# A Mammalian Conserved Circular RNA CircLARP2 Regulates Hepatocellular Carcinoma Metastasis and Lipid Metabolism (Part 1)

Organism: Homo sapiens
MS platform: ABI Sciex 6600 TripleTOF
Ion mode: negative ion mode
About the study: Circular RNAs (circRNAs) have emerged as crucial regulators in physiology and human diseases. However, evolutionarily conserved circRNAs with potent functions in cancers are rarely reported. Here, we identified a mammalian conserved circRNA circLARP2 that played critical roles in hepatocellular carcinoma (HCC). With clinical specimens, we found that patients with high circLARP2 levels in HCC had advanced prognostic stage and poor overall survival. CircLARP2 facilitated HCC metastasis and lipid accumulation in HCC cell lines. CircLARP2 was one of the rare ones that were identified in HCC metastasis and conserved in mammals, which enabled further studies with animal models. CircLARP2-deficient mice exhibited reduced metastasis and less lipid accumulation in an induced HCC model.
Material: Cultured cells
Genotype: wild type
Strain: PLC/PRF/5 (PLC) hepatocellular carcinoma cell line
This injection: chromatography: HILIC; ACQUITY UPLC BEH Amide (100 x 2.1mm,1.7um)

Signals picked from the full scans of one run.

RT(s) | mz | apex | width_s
607 | 1456.0806 | 1.7e5 | 6
607 | 265.1488 | 1.6e5 | 18
607 | 1529.1401 | 1.3e5 | 5
608 | 734.5133 | 1.1e6 | 8
608 | 1462.8836 | 8.2e5 | 8
608 | 1480.1402 | 5.1e5 | 6
608 | 1479.1229 | 2.1e5 | 5
608 | 1547.1448 | 2.0e5 | 12
608 | 1537.1266 | 1.8e5 | 7
608 | 850.5615 | 1.5e5 | 6
608 | 1507.1581 | 1.4e5 | 7
609 | 830.5511 | 6.5e5 | 12
609 | 800.5470 | 6.5e5 | 18
609 | 1584.1557 | 2.8e5 | 14
609 | 1516.1080 | 2.7e5 | 16
609 | 762.1854 | 1.9e5 | 10
610 | 880.5700 | 4.2e5 | 6
610 | 1530.1542 | 3.9e5 | 7
610 | 1558.1406 | 3.1e5 | 8
610 | 857.6073 | 3.0e5 | 24
610 | 854.5575 | 2.8e5 | 6
610 | 1510.1270 | 2.0e5 | 10
610 | 849.5484 | 1.1e5 | 7
611 | 552.5021 | 7.1e5 | 6
611 | 598.5075 | 6.9e5 | 6
611 | 1554.1500 | 2.8e5 | 10
611 | 1437.8716 | 2.6e5 | 7
611 | 1505.1392 | 2.5e5 | 7
611 | 1542.1253 | 1.9e5 | 10
611 | 1485.1100 | 1.8e5 | 8
611 | 1610.1789 | 1.3e5 | 7
611 | 1561.1579 | 1.1e5 | 5
611 | 851.5619 | 1.1e5 | 7
611 | 582.5117 | 1.1e5 | 12
612 | 832.5148 | 6.9e5 | 8
612 | 1605.1401 | 5.5e5 | 7
612 | 676.4949 | 5.4e5 | 8
612 | 1556.1689 | 4.4e5 | 7
612 | 801.5625 | 3.0e5 | 22
612 | 1655.1509 | 3.0e5 | 6
612 | 1659.1498 | 2.8e5 | 6
612 | 1637.1035 | 2.2e5 | 6
612 | 1580.1674 | 1.5e5 | 8
612 | 311.0209 | 1.3e5 | 11
613 | 1631.1506 | 3.8e5 | 6
613 | 1050.6981 | 3.1e5 | 7
613 | 887.0893 | 2.9e5 | 8
613 | 1653.1008 | 2.5e5 | 4
613 | 1629.1181 | 2.3e5 | 7
614 | 906.5852 | 5.8e5 | 7
614 | 231.9322 | 5.7e5 | 9
614 | 1776.1456 | 4.0e5 | 6
614 | 1681.1704 | 3.5e5 | 6
614 | 1017.5284 | 3.3e5 | 5
614 | 885.5600 | 2.2e5 | 6
614 | 856.5659 | 2.1e5 | 10
614 | 1023.5462 | 1.8e5 | 6
614 | 1671.1549 | 9.3e4 | 4
615 | 1259.8054 | 3.0e5 | 6
615 | 206.9729 | 2.9e5 | 19
615 | 874.6004 | 2.8e5 | 8
615 | 1546.1388 | 1.8e5 | 13
615 | 808.6102 | 1.4e5 | 4
616 | 798.5706 | 7.8e5 | 8
616 | 710.5159 | 2.3e5 | 23
616 | 822.5684 | 1.5e5 | 4
617 | 958.5224 | 6.6e5 | 8
617 | 758.5844 | 5.1e5 | 5
617 | 946.5848 | 4.8e5 | 7
617 | 1611.0894 | 2.2e5 | 5
617 | 712.5754 | 1.8e5 | 5
617 | 943.5582 | 1.6e5 | 4
618 | 939.6008 | 5.5e5 | 8
618 | 770.5000 | 3.5e5 | 8
618 | 837.5512 | 3.1e5 | 6
618 | 896.5661 | 3.0e5 | 9
618 | 1596.1614 | 2.0e5 | 7
618 | 1622.1687 | 1.5e5 | 6
619 | 740.4893 | 7.9e5 | 6
619 | 1506.0933 | 6.4e5 | 6
619 | 1440.0857 | 6.4e5 | 7
619 | 1556.1089 | 6.3e5 | 5
619 | 1464.0520 | 3.0e5 | 4
619 | 736.5297 | 2.5e5 | 6
620 | 774.5716 | 1.1e6 | 4
620 | 1426.0328 | 6.2e5 | 7
620 | 852.4765 | 4.7e5 | 8
620 | 1582.1247 | 3.0e5 | 5
620 | 858.4913 | 1.7e5 | 9
620 | 236.1058 | 1.4e5 | 7
620 | 1600.0941 | 1.3e5 | 4
621 | 1466.1052 | 7.4e5 | 8
621 | 751.5722 | 5.7e5 | 9
621 | 303.2341 | 4.3e5 | 8
621 | 1468.0149 | 3.3e5 | 4
621 | 1419.0070 | 1.7e5 | 4
621 | 491.3615 | 1.5e5 | 11
621 | 672.1852 | 1.4e5 | 6
622 | 1422.0365 | 7.8e5 | 6
622 | 729.5663 | 5.5e5 | 19
622 | 1532.1113 | 4.8e5 | 8
622 | 436.2848 | 3.3e5 | 8
622 | 418.2745 | 1.6e5 | 5
622 | 253.2180 | 1.1e5 | 7
623 | 790.5920 | 1.2e6 | 9
623 | 687.5006 | 5.1e5 | 16
623 | 1452.0501 | 4.5e5 | 5
623 | 748.1594 | 4.0e5 | 7
623 | 1559.1290 | 3.9e5 | 8
623 | 1491.0847 | 3.5e5 | 8
624 | 1498.0669 | 1.0e6 | 6
624 | 838.5597 | 8.1e5 | 12
624 | 1492.1171 | 4.7e5 | 6
624 | 1478.0644 | 3.9e5 | 6
624 | 878.4901 | 3.5e5 | 4
624 | 767.5092 | 1.8e5 | 6
624 | 1587.0885 | 1.6e5 | 4
625 | 688.5316 | 7.5e5 | 6
625 | 888.6154 | 4.9e5 | 5
625 | 891.5898 | 2.7e5 | 7
625 | 713.5152 | 2.7e5 | 10
625 | 1584.1402 | 2.5e5 | 9
625 | 796.5137 | 2.5e5 | 4
625 | 1407.0669 | 2.4e5 | 5
625 | 1525.0796 | 1.7e5 | 4
626 | 846.5516 | 9.8e5 | 6
626 | 1479.1344 | 4.8e5 | 4
626 | 1432.0765 | 3.5e5 | 9
626 | 1462.0896 | 3.0e5 | 7
626 | 1522.1410 | 2.8e5 | 5
626 | 754.5756 | 2.7e5 | 8
627 | 1512.1260 | 1.1e6 | 5
627 | 1459.0959 | 4.3e5 | 7
627 | 719.4907 | 1.8e5 | 4
628 | 1488.1088 | 6.2e5 | 6
628 | 801.6194 | 4.9e5 | 5
628 | 752.5631 | 3.9e5 | 5
628 | 820.5878 | 2.6e5 | 15
628 | 255.2335 | 2.1e5 | 8
629 | 888.6478 | 5.9e5 | 5
629 | 1623.1480 | 4.2e5 | 5
630 | 1534.1340 | 7.7e5 | 8
630 | 934.5389 | 4.6e5 | 4
630 | 1572.1609 | 4.1e5 | 8
632 | 913.5848 | 8.4e5 | 7
632 | 1632.1448 | 6.2e5 | 8
632 | 201.2719 | 5.0e5 | 7
633 | 745.5044 | 1.0e6 | 10
633 | 301.9184 | 5.0e5 | 10
633 | 1523.1457 | 3.5e5 | 11
634 | 281.2493 | 7.1e5 | 13
636 | 751.5473 | 8.8e5 | 5
636 | 800.5836 | 8.2e5 | 15
636 | 217.8095 | 4.6e5 | 14
637 | 1615.1780 | 5.4e5 | 5
638 | 701.5159 | 8.0e5 | 9
638 | 801.6182 | 7.2e5 | 6
638 | 1484.1093 | 4.9e5 | 8
639 | 830.1344 | 8.8e5 | 12
639 | 830.1820 | 7.7e5 | 8
639 | 1640.1914 | 6.7e5 | 7
639 | 777.5556 | 6.6e5 | 14
639 | 746.5178 | 3.4e5 | 17
640 | 858.5297 | 6.5e5 | 7
640 | 786.5463 | 4.9e5 | 4
640 | 1526.1215 | 2.6e5 | 7
641 | 1328.0582 | 4.9e5 | 6
641 | 1666.2046 | 4.2e5 | 4
641 | 868.6104 | 4.2e5 | 7
642 | 906.6270 | 7.7e5 | 10
642 | 1561.1483 | 5.3e5 | 10
642 | 1684.1774 | 3.9e5 | 10
642 | 820.5644 | 3.6e5 | 8
643 | 716.5629 | 7.1e5 | 9
643 | 1342.0936 | 3.9e5 | 6
643 | 650.4997 | 3.8e5 | 7
643 | 1537.1464 | 2.9e5 | 15
643 | 582.7708 | 2.5e5 | 5
643 | 754.5780 | 2.3e5 | 10
644 | 960.5536 | 3.8e5 | 13
645 | 572.4842 | 6.2e5 | 9
645 | 1522.1267 | 3.9e5 | 9
645 | 821.5706 | 2.8e5 | 8
645 | 1588.1845 | 1.7e5 | 7
646 | 815.5664 | 8.5e5 | 21
646 | 901.5846 | 8.5e5 | 7
646 | 826.6011 | 8.1e5 | 10
646 | 1536.1410 | 5.6e5 | 23
646 | 1560.1421 | 4.1e5 | 10
646 | 1286.0443 | 3.6e5 | 5
646 | 673.5047 | 3.2e5 | 9
646 | 1648.1983 | 3.0e5 | 5
646 | 1580.1776 | 2.7e5 | 10
646 | 1622.1753 | 2.6e5 | 6
646 | 835.5333 | 2.0e5 | 6
646 | 786.5687 | 1.8e5 | 7
646 | 874.5720 | 1.4e5 | 7
647 | 1534.1280 | 6.8e5 | 11
647 | 852.6148 | 4.0e5 | 7
647 | 743.5807 | 1.2e5 | 6
